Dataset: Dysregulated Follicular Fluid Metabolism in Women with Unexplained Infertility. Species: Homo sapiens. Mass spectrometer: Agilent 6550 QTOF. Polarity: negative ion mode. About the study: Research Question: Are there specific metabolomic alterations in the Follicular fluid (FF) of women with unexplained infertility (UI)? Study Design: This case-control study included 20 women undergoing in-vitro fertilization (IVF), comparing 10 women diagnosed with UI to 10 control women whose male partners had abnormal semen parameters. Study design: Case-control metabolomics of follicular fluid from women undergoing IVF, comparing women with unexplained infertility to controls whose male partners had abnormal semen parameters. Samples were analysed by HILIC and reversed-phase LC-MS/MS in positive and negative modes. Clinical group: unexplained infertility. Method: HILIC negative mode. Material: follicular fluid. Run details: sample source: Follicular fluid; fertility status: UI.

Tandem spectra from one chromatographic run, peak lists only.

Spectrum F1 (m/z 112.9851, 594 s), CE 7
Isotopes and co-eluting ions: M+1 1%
major (above 15% of base peak): 112.989; 112.964

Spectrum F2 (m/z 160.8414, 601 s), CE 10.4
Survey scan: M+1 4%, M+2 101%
major (above 15% of base peak): 160.838; 142.987; 119.012

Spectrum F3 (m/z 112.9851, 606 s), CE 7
major (above 15% of base peak): 112.987
minor (below 15%): 105.725

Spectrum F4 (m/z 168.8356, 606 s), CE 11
major (above 15% of base peak): 168.838; 136.855; 134.865; 129.055; 125.021; 104.997
minor (below 15%): 129.083

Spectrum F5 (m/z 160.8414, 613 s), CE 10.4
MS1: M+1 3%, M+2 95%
major (above 15% of base peak): 160.842; 119.031
minor (below 15%): 142.970

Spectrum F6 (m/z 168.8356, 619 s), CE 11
major (above 15% of base peak): 168.837; 142.995; 136.862; 134.865; 132.869; 125.025; 102.998
minor (below 15%): 143.011; 141.069; 140.008; 136.846; 134.906; 128.970; 123.998; 106.995; 104.996

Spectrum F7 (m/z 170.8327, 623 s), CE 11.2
major (above 15% of base peak): 170.831; 144.000; 137.872; 136.936; 136.878; 136.858; 134.866; 125.873; 123.006; 114.986; 114.017; 111.082; 102.998
minor (below 15%): 154.917; 119.010; 104.986

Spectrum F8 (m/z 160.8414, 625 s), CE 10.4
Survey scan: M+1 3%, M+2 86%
major (above 15% of base peak): 160.838; 118.029
minor (below 15%): 119.008; 106.775

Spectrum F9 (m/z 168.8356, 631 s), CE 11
major (above 15% of base peak): 168.836; 142.994; 136.862; 136.846; 134.866; 132.859; 130.986; 125.024; 121.993; 102.998
minor (below 15%): 140.867; 140.012; 134.837; 125.050

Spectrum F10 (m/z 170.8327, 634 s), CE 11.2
major (above 15% of base peak): 170.833; 136.865; 136.846; 132.991; 115.019; 104.997; 104.973
minor (below 15%): 105.108

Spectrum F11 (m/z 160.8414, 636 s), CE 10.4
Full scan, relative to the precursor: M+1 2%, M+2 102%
major (above 15% of base peak): 160.842; 147.079; 119.035; 118.030
minor (below 15%): 142.994; 119.012

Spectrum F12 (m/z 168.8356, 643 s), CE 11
major (above 15% of base peak): 168.835; 142.984; 134.865; 132.868; 128.995; 126.026; 125.024

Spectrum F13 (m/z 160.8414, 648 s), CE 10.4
major (above 15% of base peak): 160.842; 140.999; 120.984; 118.030; 104.093
minor (below 15%): 120.999

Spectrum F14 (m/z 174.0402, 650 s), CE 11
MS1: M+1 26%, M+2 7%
major (above 15% of base peak): 174.040; 161.014; 159.030; 156.024; 154.995; 149.015; 148.010; 143.013; 136.855; 131.957; 130.962; 128.990; 119.008; 115.000; 112.085; 108.998; 108.977; 104.997
minor (below 15%): 141.864; 133.035

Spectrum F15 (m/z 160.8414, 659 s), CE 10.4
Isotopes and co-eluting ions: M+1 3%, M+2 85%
major (above 15% of base peak): 142.995; 119.003; 118.029; 118.015; 117.022
minor (below 15%): 115.996

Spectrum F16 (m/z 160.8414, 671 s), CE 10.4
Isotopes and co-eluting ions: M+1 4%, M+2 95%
major (above 15% of base peak): 160.840; 143.854; 142.992; 120.013; 119.034; 118.925; 118.022; 117.033; 116.929
minor (below 15%): 146.129; 144.182; 143.016; 141.819; 137.829; 133.945; 132.983; 119.013

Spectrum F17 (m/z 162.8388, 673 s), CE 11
major (above 15% of base peak): 162.838; 143.011; 119.032; 119.008

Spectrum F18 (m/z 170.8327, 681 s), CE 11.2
major (above 15% of base peak): 170.830; 168.992; 154.945; 153.008; 152.986; 136.859; 134.870; 132.992; 130.998; 129.067; 115.019; 113.995; 111.007; 104.994
minor (below 15%): 101.007

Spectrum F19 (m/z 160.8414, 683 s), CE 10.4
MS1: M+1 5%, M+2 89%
major (above 15% of base peak): 160.841; 142.990; 140.991; 117.913; 114.978
minor (below 15%): 119.092; 118.022

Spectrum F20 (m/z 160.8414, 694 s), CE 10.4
major (above 15% of base peak): 147.042; 142.992; 135.007; 120.016; 119.010; 118.030; 112.990
minor (below 15%): 118.053

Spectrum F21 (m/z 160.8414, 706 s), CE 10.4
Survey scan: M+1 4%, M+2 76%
major (above 15% of base peak): 160.843; 142.983; 123.004; 119.013; 118.020; 116.996; 114.994; 103.058
minor (below 15%): 144.981

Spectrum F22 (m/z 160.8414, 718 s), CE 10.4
major (above 15% of base peak): 160.843; 118.030
minor (below 15%): 142.991; 134.966; 128.970; 121.030; 119.013

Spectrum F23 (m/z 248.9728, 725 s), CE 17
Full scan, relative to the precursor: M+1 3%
major (above 15% of base peak): 248.973; 228.990
minor (below 15%): 230.965; 228.958; 210.990; 207.094; 200.999; 190.994; 188.959; 182.984; 177.990; 168.992; 163.074; 162.839; 159.044; 154.014; 142.991; 140.993; 134.062; 116.994; 116.019; 106.994

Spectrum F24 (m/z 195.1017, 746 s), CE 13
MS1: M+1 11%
major (above 15% of base peak): 162.839; 160.840
minor (below 15%): 161.844; 151.111; 128.994

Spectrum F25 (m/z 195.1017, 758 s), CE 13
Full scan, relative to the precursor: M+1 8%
major (above 15% of base peak): 162.839; 160.842
minor (below 15%): 195.101; 161.822

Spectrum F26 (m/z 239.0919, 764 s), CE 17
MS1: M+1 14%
major (above 15% of base peak): 239.095; 220.985; 219.975; 199.013; 196.107; 196.080; 195.104; 195.083; 190.994; 178.991; 177.063; 162.839; 160.842; 153.032; 152.098; 151.109; 107.051
minor (below 15%): 191.967; 168.980; 159.000; 154.974; 136.077

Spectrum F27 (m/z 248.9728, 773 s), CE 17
major (above 15% of base peak): 248.973
minor (below 15%): 230.991; 229.972; 228.986; 211.001; 205.831; 203.994; 202.995; 198.988; 186.987; 182.981; 179.004; 178.988; 169.055; 164.996; 164.983; 163.078; 162.820; 147.007; 141.939; 134.979; 116.991

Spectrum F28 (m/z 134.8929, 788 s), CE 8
major (above 15% of base peak): 134.891; 110.026; 100.922
minor (below 15%): 116.996

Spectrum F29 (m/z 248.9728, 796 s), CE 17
major (above 15% of base peak): 248.972; 230.988
minor (below 15%): 228.969; 210.984; 210.001; 208.988; 203.030; 203.002; 199.842; 190.975; 185.003; 182.988; 175.001; 164.996; 164.961; 147.042; 146.062; 144.037; 144.019; 120.979; 116.992; 103.001

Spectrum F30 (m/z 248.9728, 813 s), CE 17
major (above 15% of base peak): 248.972
minor (below 15%): 232.980; 210.981; 200.988; 188.989; 184.010; 179.108; 170.003; 162.892; 162.834; 150.990; 146.059; 144.045; 144.029; 142.986; 132.992; 131.042; 128.982; 128.053; 119.990; 118.054; 116.993

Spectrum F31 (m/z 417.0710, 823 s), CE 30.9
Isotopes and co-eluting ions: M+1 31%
major (above 15% of base peak): 330.098; 329.093; 329.053
minor (below 15%): 331.034; 330.053; 328.070; 300.077; 293.004; 270.003; 248.050; 245.032; 237.043; 209.063; 209.044; 205.011; 202.024; 194.060; 182.958; 147.012; 108.977; 107.036; 106.031

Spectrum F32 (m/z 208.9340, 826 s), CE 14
major (above 15% of base peak): 175.034; 174.952; 154.949; 152.995; 136.939; 132.025; 116.996; 104.997
minor (below 15%): 192.957; 190.947; 162.004; 156.935; 151.061; 146.960; 142.899; 140.978; 136.912; 132.051; 123.079; 120.991; 109.032; 102.998

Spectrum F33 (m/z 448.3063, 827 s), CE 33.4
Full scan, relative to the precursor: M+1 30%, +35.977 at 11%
major (above 15% of base peak): 448.305; 433.367; 387.313; 300.998; 278.989; 219.974; 216.171; 213.033; 146.987; 128.021; 124.010
minor (below 15%): 431.356; 387.273; 386.238; 360.282; 318.982; 310.991; 220.973; 212.998; 205.107; 193.011; 122.987

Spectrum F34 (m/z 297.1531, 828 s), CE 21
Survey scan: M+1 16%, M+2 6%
major (above 15% of base peak): 297.155; 182.991
minor (below 15%): 282.927; 279.993; 278.989; 276.870; 262.846; 260.925; 250.994; 248.993; 243.834; 232.986; 232.927; 214.984; 198.035; 196.988; 184.019; 183.971; 183.014; 125.004; 122.975; 116.995

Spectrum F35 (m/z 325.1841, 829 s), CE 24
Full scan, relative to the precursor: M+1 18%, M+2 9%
major (above 15% of base peak): 325.186; 184.011; 183.010; 145.013
minor (below 15%): 288.965; 278.031; 267.069; 266.989; 241.020; 238.054; 238.032; 218.970; 214.995; 197.027; 192.981; 190.994; 180.987; 176.973; 164.994; 156.960; 126.989; 119.040

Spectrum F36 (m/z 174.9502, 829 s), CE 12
major (above 15% of base peak): 156.931; 154.948; 138.927; 136.936
minor (below 15%): 159.016; 158.017; 156.992; 155.943; 149.007; 140.016; 139.934; 136.911; 135.047; 132.998; 126.997; 119.016; 119.001; 117.011; 101.004

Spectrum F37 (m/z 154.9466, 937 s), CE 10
major (above 15% of base peak): 138.933; 138.919; 137.938; 136.936; 136.922
minor (below 15%): 154.948; 115.038

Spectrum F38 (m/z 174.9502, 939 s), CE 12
major (above 15% of base peak): 156.938; 155.946; 154.940; 148.019; 140.931; 138.931; 137.936; 136.937; 119.001; 102.970
minor (below 15%): 159.888; 158.895; 157.944; 157.865; 155.997; 155.920; 139.938; 137.948; 134.946; 132.991; 106.027; 100.999

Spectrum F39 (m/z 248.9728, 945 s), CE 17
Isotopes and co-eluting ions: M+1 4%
major (above 15% of base peak): 248.973
minor (below 15%): 234.892; 232.949; 230.921; 230.875; 228.930; 216.909; 216.898; 214.918; 211.962; 191.028; 188.977; 186.992; 182.986; 171.080; 165.942; 156.917; 137.059; 129.022; 119.015; 116.984; 110.019

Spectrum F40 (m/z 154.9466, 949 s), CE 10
major (above 15% of base peak): 138.932; 136.937
minor (below 15%): 154.948; 139.930; 138.907; 137.934; 137.918

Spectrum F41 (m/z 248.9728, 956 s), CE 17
major (above 15% of base peak): 248.971
minor (below 15%): 231.929; 230.997; 230.969; 230.896; 228.989; 217.909; 217.864; 216.909; 216.878; 212.972; 211.907; 210.985; 201.968; 196.904; 190.992; 182.986; 180.984; 170.953; 154.025; 137.025; 116.996

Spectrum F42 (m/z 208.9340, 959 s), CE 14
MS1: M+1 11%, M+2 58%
major (above 15% of base peak): 172.957; 165.073; 155.948; 154.948; 136.938; 136.918
minor (below 15%): 192.962; 190.994; 174.918; 171.005; 168.983; 162.972; 160.986; 156.943; 142.982; 138.935; 138.910; 137.025; 132.043; 126.997; 119.042; 104.986

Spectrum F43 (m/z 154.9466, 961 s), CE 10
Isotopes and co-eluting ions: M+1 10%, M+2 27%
major (above 15% of base peak): 138.933; 138.909; 137.936; 137.910; 136.937; 136.922
minor (below 15%): 154.945; 139.931; 136.886; 120.899; 116.984

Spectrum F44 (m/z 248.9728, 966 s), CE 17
major (above 15% of base peak): 248.973
minor (below 15%): 234.905; 232.924; 231.924; 230.997; 230.956; 229.929; 228.927; 218.908; 216.913; 214.908; 210.981; 210.914; 198.998; 198.954; 190.989; 178.038; 161.852; 148.014; 139.000; 116.996; 113.004

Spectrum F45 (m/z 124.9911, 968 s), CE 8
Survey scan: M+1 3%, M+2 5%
major (above 15% of base peak): 124.992
minor (below 15%): 106.979

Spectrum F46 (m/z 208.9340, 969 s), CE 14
major (above 15% of base peak): 192.962; 174.954; 156.938; 155.921; 154.947; 154.929; 152.043; 138.932; 136.934; 136.920
minor (below 15%): 196.907; 193.960; 193.935; 190.994; 190.976; 175.956; 174.923; 163.025; 157.939; 156.952; 155.948; 142.995

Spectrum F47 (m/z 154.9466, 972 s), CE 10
major (above 15% of base peak): 138.933; 137.935; 136.935
minor (below 15%): 139.905; 138.910; 137.907; 113.037

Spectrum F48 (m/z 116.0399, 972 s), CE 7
major (above 15% of base peak): 116.051; 116.034
minor (below 15%): 116.435; 116.270; 115.925

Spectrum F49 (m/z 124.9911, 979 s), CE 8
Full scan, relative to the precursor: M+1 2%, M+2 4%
major (above 15% of base peak): 124.992; 106.982

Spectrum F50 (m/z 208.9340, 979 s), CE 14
major (above 15% of base peak): 192.963; 190.992; 190.965; 175.043; 174.951; 174.934; 174.914; 172.960; 172.916; 164.969; 164.822; 157.040; 156.917; 155.095; 154.940; 152.986; 144.992; 136.924; 136.024; 121.011; 120.919; 100.937

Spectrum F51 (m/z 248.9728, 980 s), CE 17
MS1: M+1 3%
major (above 15% of base peak): 248.972
minor (below 15%): 230.923; 228.991; 228.935; 216.889; 214.857; 212.861; 210.980; 200.873; 198.905; 190.990; 187.001; 182.982; 182.948; 178.989; 176.978; 169.051; 164.853; 152.014; 136.048; 119.031; 116.992

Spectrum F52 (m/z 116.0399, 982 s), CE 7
major (above 15% of base peak): 116.051; 116.027
minor (below 15%): 115.906

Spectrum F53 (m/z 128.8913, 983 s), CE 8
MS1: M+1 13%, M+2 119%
major (above 15% of base peak): 128.893
minor (below 15%): 111.000

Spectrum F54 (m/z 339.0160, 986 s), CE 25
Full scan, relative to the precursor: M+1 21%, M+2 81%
major (above 15% of base peak): 305.035; 304.041; 303.040; 259.052; 186.059; 175.979; 174.984; 173.976; 172.974; 155.968; 142.066; 131.953; 129.954; 112.924; 111.927; 110.926
minor (below 15%): 306.037; 305.005; 303.990; 278.983; 276.876; 207.009

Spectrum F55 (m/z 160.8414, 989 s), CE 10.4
major (above 15% of base peak): 160.842; 145.882; 121.010; 119.008; 118.991; 117.939
minor (below 15%): 144.892

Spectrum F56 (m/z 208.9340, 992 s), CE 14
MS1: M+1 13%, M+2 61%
major (above 15% of base peak): 204.948; 192.964; 190.994; 170.990; 154.948; 154.932; 140.999; 138.925; 136.938; 136.911; 125.877; 114.919
minor (below 15%): 204.990; 191.996; 173.962; 161.001; 137.937; 114.905

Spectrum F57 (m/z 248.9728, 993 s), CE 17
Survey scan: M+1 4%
major (above 15% of base peak): 248.973
minor (below 15%): 230.996; 230.899; 230.875; 230.156; 228.933; 220.860; 218.908; 217.913; 212.955; 212.902; 211.000; 201.816; 200.976; 197.895; 196.900; 178.995; 177.126; 149.028; 124.999; 117.996; 117.981

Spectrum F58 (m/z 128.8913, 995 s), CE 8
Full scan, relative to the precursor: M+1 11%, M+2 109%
major (above 15% of base peak): 128.892; 128.878
minor (below 15%): 129.049

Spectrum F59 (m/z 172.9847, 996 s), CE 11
major (above 15% of base peak): 154.944; 146.961; 138.933; 137.937; 136.937; 130.966
minor (below 15%): 157.900; 156.943; 155.948; 152.995; 148.018; 146.994; 145.029; 145.005; 138.906; 128.950; 119.014; 101.005

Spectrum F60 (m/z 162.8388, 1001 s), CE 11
major (above 15% of base peak): 162.840; 135.943; 120.934; 111.080
minor (below 15%): 147.997

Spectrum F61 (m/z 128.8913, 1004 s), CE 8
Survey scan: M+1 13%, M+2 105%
major (above 15% of base peak): 128.892
minor (below 15%): 128.869

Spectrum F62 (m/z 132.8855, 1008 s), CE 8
major (above 15% of base peak): 132.887; 100.928

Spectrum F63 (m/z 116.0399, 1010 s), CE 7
major (above 15% of base peak): 116.050; 116.032; 115.921
minor (below 15%): 116.295
